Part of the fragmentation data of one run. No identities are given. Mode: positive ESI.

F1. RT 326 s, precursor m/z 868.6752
m/e	I(rel) [%]
378.3028	22
394.2878	13
412.3060	13
414.3423	11
722.3684	28
723.3483	22
724.4003	17
850.4498	100
851.4329	42
866.4614	62

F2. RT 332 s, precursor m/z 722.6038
m/e	I(rel) [%]
378.2697	21
394.3166	21
414.2889	76
415.3806	34
576.2970	100
577.3077	84
702.3153	23
704.3342	91
705.3408	37
720.3533	47

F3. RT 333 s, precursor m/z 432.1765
m/e	I(rel) [%]
336.1490	23
364.0781	24
382.0989	30
398.1296	22
400.1012	30
412.1068	69
413.1634	46
414.1515	100
415.1633	49
430.2811	52

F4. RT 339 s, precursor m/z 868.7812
m/e	I(rel) [%]
398.3260	77
399.3665	43
400.3890	15
706.3958	95
707.4236	88
708.4261	53
722.4235	81
723.4369	100
724.3710	37
866.6523	10

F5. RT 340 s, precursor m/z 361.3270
m/e	I(rel) [%]
239.1235	5
257.1342	2
301.0548	100
302.0555	11
343.0670	20
344.0795	3

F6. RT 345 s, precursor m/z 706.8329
m/e	I(rel) [%]
380.2635	7
398.3910	47
399.3459	34
400.3110	15
560.3248	100
561.3765	98
562.3170	49
563.3586	7

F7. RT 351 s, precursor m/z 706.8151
m/e	I(rel) [%]
380.3537	4
398.2925	45
399.3118	15
400.3078	6
560.3602	100
560.8544	3
561.3469	81
561.9178	4
562.3326	21
704.4996	18

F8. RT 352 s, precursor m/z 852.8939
m/e	I(rel) [%]
381.2755	6
398.2894	31
399.4144	15
706.3964	96
707.4197	100
708.3881	65
850.4722	6

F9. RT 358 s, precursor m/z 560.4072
m/e	I(rel) [%]
303.0452	17
380.2260	17
398.3556	100
399.3401	42
423.1026	15
525.1567	17
541.2003	64
542.1486	44
543.0743	47
544.2260	36

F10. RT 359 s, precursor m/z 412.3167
m/e	I(rel) [%]
283.1717	16
352.0965	26
353.0472	16
362.1251	17
380.1236	22
382.2156	45
394.1428	100
395.0984	27
396.3094	60
410.2444	51

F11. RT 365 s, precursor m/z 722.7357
m/e	I(rel) [%]
424.1407	13
443.1158	7
445.1254	6
686.2313	6
702.1312	7
703.2513	13
704.3660	96
705.3355	38
706.3761	15
720.3719	100

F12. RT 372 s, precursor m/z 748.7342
m/e	I(rel) [%]
468.1317	32
469.0948	37
470.1363	100
471.0450	62
588.2444	31
662.0214	45
688.3167	42
729.2420	56
730.2119	45
731.1923	52

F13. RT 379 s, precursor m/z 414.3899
m/e	I(rel) [%]
354.0785	13
355.1128	4
364.0811	28
365.1800	12
366.1118	5
382.1274	100
383.1032	32
384.1471	4
396.1321	55
397.1320	21

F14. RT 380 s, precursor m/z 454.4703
m/e	I(rel) [%]
325.1251	7
353.0433	4
381.1453	26
382.0915	6
393.1460	8
411.1459	12
435.0802	5
436.1187	100
437.1180	29
438.1233	7

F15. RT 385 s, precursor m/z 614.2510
m/e	I(rel) [%]
338.9721	5
409.0237	7
420.0462	10
443.0522	11
461.0211	57
462.0504	14
478.1039	5
479.0158	100
480.0499	27
597.0185	6

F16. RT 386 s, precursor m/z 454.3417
m/e	I(rel) [%]
325.1098	8
381.1511	19
382.1668	7
411.0890	6
418.1105	5
419.1788	6
426.1915	17
436.1172	100
437.1066	32
438.1033	12

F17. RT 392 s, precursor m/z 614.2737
m/e	I(rel) [%]
420.0508	12
443.0293	12
461.0494	56
462.0222	23
479.0459	100
480.0407	21
594.2084	14
595.0902	20
596.0590	18
597.2104	19

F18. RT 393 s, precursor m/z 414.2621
m/e	I(rel) [%]
337.1050	6
354.1364	22
364.1121	31
365.0984	11
366.1119	8
382.1148	100
383.1051	25
395.1445	12
396.1152	93
397.1211	23

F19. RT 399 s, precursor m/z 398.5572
m/e	I(rel) [%]
126.1615	45
145.0857	41
157.0872	86
197.0653	32
253.1400	46
327.2775	100
380.2239	30
382.2437	39
383.3235	89
396.2533	28

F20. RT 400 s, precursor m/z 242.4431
m/e	I(rel) [%]
100.0897	14
142.1706	53
143.1623	5
171.0638	5
186.2002	100
187.2224	8
213.1941	4

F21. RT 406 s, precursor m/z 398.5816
m/e	I(rel) [%]
157.0832	57
159.1835	38
253.1817	67
327.2767	77
337.1703	53
348.1261	36
379.1153	65
380.1402	100
381.1364	86
383.2970	49

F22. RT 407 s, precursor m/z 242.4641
m/e	I(rel) [%]
142.1659	90
183.0594	19
184.1945	80
185.1792	26
186.2157	100
187.1897	22
197.0820	13
213.1728	48
214.2586	12
223.1407	26

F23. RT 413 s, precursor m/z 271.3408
m/e	I(rel) [%]
165.0528	18
170.1306	25
195.0218	22
209.0965	28
211.1938	100
223.2405	23
239.1590	41
240.1772	20
252.1798	28
254.1403	21

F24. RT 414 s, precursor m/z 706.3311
m/e	I(rel) [%]
303.0590	15
398.3375	19
399.3345	26
560.2811	100
561.3898	72
686.2043	23
687.2806	34
688.1910	28
689.2139	27
704.3417	16

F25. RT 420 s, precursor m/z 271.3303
m/e	I(rel) [%]
185.1118	13
186.0723	7
210.9865	5
215.2090	5
225.9594	5
243.0324	6
245.1156	4
252.0779	19
253.0333	100
254.0574	6

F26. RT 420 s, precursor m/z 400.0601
m/e	I(rel) [%]
161.1221	12
354.0929	15
366.1224	12
368.1078	13
372.0765	11
380.1618	35
381.0449	18
382.1718	35
383.1500	18
398.2935	100

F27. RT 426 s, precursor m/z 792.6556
m/e	I(rel) [%]
437.2872	13
463.2314	8
534.2693	8
647.3730	8
756.3779	8
757.3883	6
762.4349	15
774.4074	100
775.3727	46
776.3512	9

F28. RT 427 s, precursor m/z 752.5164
m/e	I(rel) [%]
320.1169	4
433.2008	12
451.2258	4
522.2188	42
523.2145	8
635.2476	75
636.1944	25
733.4144	7
734.4272	100
735.3445	45

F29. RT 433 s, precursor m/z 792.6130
m/e	I(rel) [%]
437.2662	18
438.1844	15
647.2916	10
756.3779	14
762.4494	8
772.3654	19
773.3243	19
774.3786	100
775.3598	44
776.3862	11

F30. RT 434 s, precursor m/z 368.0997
m/e	I(rel) [%]
255.1404	21
307.1262	45
323.0672	100
324.0549	25
325.0777	71
340.0807	36
348.1132	56
349.1141	72
350.2760	28
351.0718	53

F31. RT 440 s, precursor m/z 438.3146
m/e	I(rel) [%]
274.0286	22
295.0731	21
390.1308	13
392.1259	24
393.1307	17
406.1079	12
418.2795	23
419.1900	23
420.1548	100
421.1599	58

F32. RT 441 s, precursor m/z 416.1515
m/e	I(rel) [%]
234.0110	31
252.0621	48
266.0570	65
284.0885	48
301.0466	100
303.0583	35
384.1228	40
396.1598	34
398.1070	98
399.1281	46

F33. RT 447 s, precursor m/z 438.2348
m/e	I(rel) [%]
247.1367	18
265.1082	19
266.1764	26
274.1005	26
393.1777	20
418.2204	100
419.2072	82
420.1789	93
421.2126	67
436.1179	22

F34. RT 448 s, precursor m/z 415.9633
m/e	I(rel) [%]
150.1455	14
204.1825	12
301.0837	100
302.0684	12
303.0678	23
382.1607	16
396.1581	50
397.1931	25
398.1412	36
399.2160	13

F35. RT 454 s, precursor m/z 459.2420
m/e	I(rel) [%]
277.1852	36
353.2322	10
359.1858	16
405.2912	10
421.2219	12
423.2393	35
439.2491	26
440.2647	16
441.2303	100
442.2300	38

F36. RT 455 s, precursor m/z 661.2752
m/e	I(rel) [%]
479.2779	20
549.2261	29
625.1651	31
629.1684	27
641.2908	63
642.1935	93
643.2226	100
644.2330	69
645.3137	31
659.2603	43

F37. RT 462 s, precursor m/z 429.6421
m/e	I(rel) [%]
247.1372	45
248.1729	32
261.0991	17
328.1226	43
358.1969	20
359.2292	18
411.2241	100
412.2259	79
413.1890	43
414.3314	34

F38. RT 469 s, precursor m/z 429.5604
m/e	I(rel) [%]
246.1317	8
247.1825	12
279.1373	40
370.1696	9
392.2422	11
393.2092	14
398.1124	13
410.2487	94
411.1639	100
412.1889	42

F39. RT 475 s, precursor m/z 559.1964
m/e	I(rel) [%]
306.0736	28
307.0665	78
308.0734	56
309.0444	36
470.1116	9
488.1021	100
489.0611	34
515.1459	17
540.1746	10
541.1083	10

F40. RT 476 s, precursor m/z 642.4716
m/e	I(rel) [%]
314.2122	16
528.1497	4
556.1985	16
557.2847	4
558.1989	3
574.2296	100
575.2180	32
624.2419	45
625.2580	20
626.0942	4

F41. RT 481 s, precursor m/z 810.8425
m/e	I(rel) [%]
494.2250	15
496.2078	100
497.1910	32
512.1271	16
540.1545	10
541.1920	11
558.1624	41
559.1490	68
774.2836	11
792.2764	23

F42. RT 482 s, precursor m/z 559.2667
m/e	I(rel) [%]
488.1263	11
496.1904	96
497.1788	32
512.1705	16
523.1499	18
525.2825	13
540.1664	28
541.1736	100
542.1234	30
543.1791	51

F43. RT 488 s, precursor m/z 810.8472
m/e	I(rel) [%]
496.1723	47
497.1750	27
558.2074	32
559.1792	42
779.2894	26
790.3297	62
791.3101	60
792.3161	78
793.2603	100
808.4236	42

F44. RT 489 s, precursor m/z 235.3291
m/e	I(rel) [%]
133.1094	5
147.1436	7
161.1457	4
175.1222	6
179.1271	11
189.1199	100
190.0949	15
199.0807	5
217.1546	43
218.0830	5

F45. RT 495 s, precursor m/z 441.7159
m/e	I(rel) [%]
259.1091	17
263.0941	20
293.1519	23
321.1588	36
405.2520	25
407.2436	22
422.2043	23
423.2506	100
424.2414	31
425.2166	38

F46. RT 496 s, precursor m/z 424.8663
m/e	I(rel) [%]
215.1497	26
265.1920	11
283.1476	11
337.1441	20
389.2617	19
395.2264	15
405.2338	74
406.2372	36
407.2369	100
408.2990	12

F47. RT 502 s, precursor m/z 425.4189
m/e	I(rel) [%]
245.1723	22
285.1664	18
295.1498	19
313.1501	33
323.1942	17
341.1611	60
389.2679	22
397.2875	13
407.2142	100
408.2379	28

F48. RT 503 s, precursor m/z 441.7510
m/e	I(rel) [%]
259.0993	13
267.1691	14
283.1215	13
311.1272	14
313.1764	24
405.2328	29
407.2305	51
423.2641	74
424.2581	81
425.2235	100

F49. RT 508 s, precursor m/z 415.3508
m/e	I(rel) [%]
119.1227	100
120.1001	9
127.1011	7
133.0958	16
246.9662	5
258.9942	3
277.0190	13
279.0926	6
295.0521	45
397.1533	16

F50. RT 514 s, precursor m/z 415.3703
m/e	I(rel) [%]
119.1126	100
120.1430	8
127.0718	9
133.0659	13
247.0116	7
277.0296	16
279.0761	12
295.0200	40
397.1571	20
398.1607	8

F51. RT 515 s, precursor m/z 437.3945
m/e	I(rel) [%]
161.1177	15
303.0405	100
304.0951	18
377.2131	10
407.1211	13
408.1976	23
418.1439	12
419.2879	27
420.1329	13
421.2402	14

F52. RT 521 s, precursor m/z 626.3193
m/e	I(rel) [%]
299.1658	42
349.1482	99
419.2039	100
420.1660	24
425.2310	22
469.1407	62
606.3070	18
607.2623	24
608.3032	63
609.2297	50

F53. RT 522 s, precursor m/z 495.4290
m/e	I(rel) [%]
299.0795	29
396.2092	36
449.2899	32
451.1895	31
458.1901	28
467.2828	32
476.2308	86
477.1900	100
478.1801	85
479.2188	57

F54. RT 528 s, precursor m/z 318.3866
m/e	I(rel) [%]
109.1500	3
252.2604	3
264.2908	3
265.2640	9
282.2736	59
283.2715	12
299.1841	4
300.2769	100
301.2421	17

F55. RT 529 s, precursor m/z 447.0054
m/e	I(rel) [%]
218.0934	7
247.1434	15
317.2434	7
375.2197	15
409.2174	13
410.3168	12
427.2788	100
428.2698	47
429.2918	73
430.2935	27

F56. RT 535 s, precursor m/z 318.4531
m/e	I(rel) [%]
225.0405	8
247.0645	6
257.0796	5
270.1963	8
271.1652	19
282.2285	30
283.3178	5
299.1612	6
300.2767	100
301.2395	9

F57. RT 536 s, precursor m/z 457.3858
m/e	I(rel) [%]
259.1515	4
327.1669	4
336.2401	29
337.2552	7
354.1984	100
355.1923	24
421.2513	7
439.2684	25
440.2223	9
441.2544	7

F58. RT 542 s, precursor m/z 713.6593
m/e	I(rel) [%]
549.3329	13
567.3083	46
585.2735	36
650.2958	22
668.3418	50
669.3555	19
678.2708	17
695.3472	100
696.2515	83
697.2836	26

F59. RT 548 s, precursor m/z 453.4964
m/e	I(rel) [%]
175.1223	100
176.1148	17
279.2130	6
298.3362	4
416.2285	5
417.2338	3
434.2174	30
435.2405	24
436.2682	21
437.2345	18

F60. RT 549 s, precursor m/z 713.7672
m/e	I(rel) [%]
489.1795	22
567.2791	28
569.2830	35
650.2577	26
668.2718	29
670.3336	22
694.2784	29
695.3141	100
696.2911	66
697.3402	52

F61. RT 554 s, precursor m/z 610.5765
m/e	I(rel) [%]
314.1816	14
395.1982	8
425.2466	20
481.2495	12
524.3036	10
542.1798	13
543.2288	8
592.2603	100
593.2593	42
594.2573	10

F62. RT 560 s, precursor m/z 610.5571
m/e	I(rel) [%]
314.2394	18
395.1980	8
425.1993	16
481.2415	11
524.2250	10
540.2377	7
542.2183	18
592.2607	100
593.2594	30
594.0383	6

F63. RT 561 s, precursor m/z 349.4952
m/e	I(rel) [%]
189.0535	18
190.0792	2
191.0011	3
201.1225	2
219.1310	4
247.0602	7
331.1814	100
332.1756	26
333.1438	12

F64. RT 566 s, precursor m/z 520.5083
m/e	I(rel) [%]
184.0525	100
185.0612	6
502.2944	88
503.2399	31
504.3453	5

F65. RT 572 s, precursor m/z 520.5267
m/e	I(rel) [%]
184.0607	99
185.0037	9
365.0775	4
409.2179	3
485.1667	3
501.2151	9
501.5560	3
502.2738	100
503.2704	34
504.3003	14

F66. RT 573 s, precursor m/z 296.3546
m/e	I(rel) [%]
127.1393	7
135.1104	13
169.1842	5
233.1798	4
243.1750	8
261.1794	22
277.2046	5
278.2200	4
279.1886	100
280.1794	14

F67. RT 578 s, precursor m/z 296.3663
m/e	I(rel) [%]
121.1183	12
139.1131	4
141.1436	21
183.1268	6
195.1820	8
243.1726	11
261.2363	20
278.2035	7
279.2174	100
280.2128	11

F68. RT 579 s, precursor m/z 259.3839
m/e	I(rel) [%]
161.0813	43
189.0262	100
190.0761	56
191.0844	30
200.1112	27
202.0241	44
203.1021	52
231.2890	35
232.1509	22
240.1155	21

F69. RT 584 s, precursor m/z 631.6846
m/e	I(rel) [%]
232.1008	34
275.2239	34
331.2477	16
349.2370	10
400.2698	25
485.3322	17
596.3433	11
613.2932	44
614.2543	100
615.2653	34

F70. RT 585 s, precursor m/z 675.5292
m/e	I(rel) [%]
232.0672	4
639.2256	2
640.3865	5
642.3303	2
656.1014	3
657.3506	100
658.2953	58
659.3388	21

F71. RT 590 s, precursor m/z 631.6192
m/e	I(rel) [%]
214.0738	19
232.0881	39
275.2131	43
331.2141	17
595.2622	16
612.2934	23
613.3504	44
614.2531	100
615.2210	62
616.2891	35

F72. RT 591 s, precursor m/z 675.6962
m/e	I(rel) [%]
352.1466	5
471.1840	5
565.1664	5
631.2615	14
639.2764	5
640.2245	8
656.2838	13
657.3302	100
658.3229	58
659.2949	31

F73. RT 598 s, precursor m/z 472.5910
m/e	I(rel) [%]
236.0254	2
316.1125	12
317.1777	3
342.2206	2
454.2555	100
455.2430	35
456.2278	6

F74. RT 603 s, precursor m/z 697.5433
m/e	I(rel) [%]
551.3322	62
552.3296	17
569.3315	69
570.3616	26
652.3233	85
653.3248	39
654.3301	12
679.3601	44
680.2928	100
681.2950	30

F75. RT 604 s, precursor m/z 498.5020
m/e	I(rel) [%]
236.1818	5
353.1178	5
354.1993	2
385.0773	2
415.3611	3
425.2469	3
479.2779	18
480.3334	100
481.3541	47
482.3017	14

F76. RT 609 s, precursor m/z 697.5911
m/e	I(rel) [%]
552.3242	27
569.2655	44
571.3610	51
652.3085	55
653.2904	36
654.3091	88
679.3409	44
680.3361	100
681.2670	49
682.3346	34

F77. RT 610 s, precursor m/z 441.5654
m/e	I(rel) [%]
285.1588	33
295.2077	21
299.1402	48
311.1496	86
329.1729	25
357.1383	20
422.3363	100
423.2497	79
424.3244	48
425.2489	48

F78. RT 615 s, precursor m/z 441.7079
m/e	I(rel) [%]
247.0967	5
340.2475	9
379.2127	7
404.4133	4
405.2605	6
407.2597	100
422.3611	82
423.3152	44
424.2506	12
425.2264	30

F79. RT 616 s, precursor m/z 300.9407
m/e	I(rel) [%]
171.1014	22
205.0147	21
239.2723	22
245.0436	100
246.2293	19
255.0532	18
263.1752	17
264.1393	18
271.2003	25
282.2530	39

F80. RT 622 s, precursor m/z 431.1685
m/e	I(rel) [%]
299.1593	14
309.1712	9
310.3179	21
383.2670	10
394.2828	5
401.2810	7
411.2629	100
412.2901	52
413.2942	71
414.2556	34

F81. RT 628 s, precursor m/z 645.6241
m/e	I(rel) [%]
289.2260	15
353.1010	100
354.1160	21
414.3280	8
465.3217	19
467.3531	22
499.2177	7
627.2556	14
628.3162	32
629.3110	15

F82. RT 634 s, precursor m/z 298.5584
m/e	I(rel) [%]
151.0842	7
181.1736	8
219.0676	6
237.1466	5
245.2717	8
261.2095	7
279.1692	100
280.1523	43
281.1169	12
286.7099	7

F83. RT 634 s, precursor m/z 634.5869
m/e	I(rel) [%]
308.0852	20
336.1294	27
337.1123	7
421.1671	23
422.1847	7
449.2046	8
521.2291	100
522.2085	42
523.2299	6
549.2566	15

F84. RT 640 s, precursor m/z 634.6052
m/e	I(rel) [%]
308.1689	19
336.1324	25
421.1991	20
449.1917	9
521.1994	100
522.2081	29
549.2113	17
616.2860	11
617.2956	74
618.2733	29

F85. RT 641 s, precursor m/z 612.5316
m/e	I(rel) [%]
186.0621	33
196.1304	95
197.1454	28
214.1130	50
480.3617	51
498.3465	54
499.2941	100
584.2970	32
593.2115	30
594.2585	28

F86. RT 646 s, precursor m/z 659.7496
m/e	I(rel) [%]
214.1331	18
232.1095	23
283.0529	14
303.2527	40
359.2697	20
377.2434	16
428.2758	18
641.3373	32
642.3051	100
643.3340	43

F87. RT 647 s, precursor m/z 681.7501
m/e	I(rel) [%]
405.1519	13
535.3270	38
536.2815	10
553.2949	46
554.3140	21
636.3321	61
637.3085	28
638.3375	11
664.3076	100
665.2960	26

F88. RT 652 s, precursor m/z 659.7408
m/e	I(rel) [%]
232.1074	25
303.2257	59
377.2248	15
428.2355	25
451.1998	12
513.2239	18
641.2859	32
642.3116	100
643.3174	52
644.3213	21

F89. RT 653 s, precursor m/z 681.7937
m/e	I(rel) [%]
535.2760	34
536.2831	35
553.2643	65
555.3170	73
636.3370	63
637.3651	31
638.3276	79
664.3085	100
665.3498	51
666.2982	51

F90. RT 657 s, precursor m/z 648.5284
m/e	I(rel) [%]
218.1212	9
322.1577	25
336.1532	30
435.2260	52
436.2172	13
463.2021	76
464.1984	19
535.2524	100
536.2598	39
549.2525	35

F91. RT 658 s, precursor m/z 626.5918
m/e	I(rel) [%]
186.1407	19
196.1019	100
197.1142	21
210.1526	25
214.1333	95
385.1020	23
413.2071	46
513.2393	55
598.2563	73
599.3015	21

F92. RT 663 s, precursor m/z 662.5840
m/e	I(rel) [%]
218.1090	7
336.1181	62
337.1259	17
338.2089	5
354.1448	8
449.2219	29
450.2071	9
549.2349	100
550.2233	35
551.2423	4

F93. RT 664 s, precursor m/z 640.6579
m/e	I(rel) [%]
186.1949	5
196.1201	100
197.1389	18
214.1016	54
215.1112	6
427.2291	30
428.2764	7
527.2191	33
528.2467	7
612.2576	12

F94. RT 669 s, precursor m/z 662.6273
m/e	I(rel) [%]
218.1136	6
336.1262	60
337.1255	18
338.1754	3
354.1882	8
449.2139	26
450.2382	10
549.2417	100
550.2090	29
551.2311	4

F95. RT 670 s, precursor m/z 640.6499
m/e	I(rel) [%]
186.1068	11
196.1086	100
197.1312	17
214.1116	50
215.0825	10
427.2442	20
527.2338	37
528.2504	9
612.2360	10
613.3255	8

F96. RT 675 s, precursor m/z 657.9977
m/e	I(rel) [%]
640.3123	100
641.2657	42
642.2523	8

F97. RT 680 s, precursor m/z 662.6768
m/e	I(rel) [%]
218.1010	5
336.1711	52
337.1674	14
338.1775	4
354.1550	9
449.2339	34
450.2308	9
549.2762	100
550.2512	33
551.2706	7

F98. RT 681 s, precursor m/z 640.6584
m/e	I(rel) [%]
196.1454	100
197.1098	5
214.1075	35
427.2806	22
428.2611	9
445.1304	6
527.2290	27
528.2975	10
612.2512	14
613.2690	5

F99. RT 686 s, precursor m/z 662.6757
m/e	I(rel) [%]
218.1259	6
336.1732	67
337.1746	21
354.1969	8
355.1917	3
449.2466	30
450.2738	4
549.2590	100
550.2242	39
551.2814	7

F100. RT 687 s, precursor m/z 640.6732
m/e	I(rel) [%]
186.1446	5
196.0971	100
197.1021	12
214.1217	37
215.1166	5
427.1800	20
428.1851	5
527.2449	24
528.2216	9
612.3896	9

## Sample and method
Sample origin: Fungi
Mass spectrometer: amaZon X
Preparation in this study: Crude extracts of fungal strains in pure culture analysed by UPLC-ESI-MS/MS on an amaZon X ion trap.
Sample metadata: method: UPLC-ESI-MS/MS, amaZon X; setting: root endosphere isolate; material: crude extract of pure fungal culture
Study: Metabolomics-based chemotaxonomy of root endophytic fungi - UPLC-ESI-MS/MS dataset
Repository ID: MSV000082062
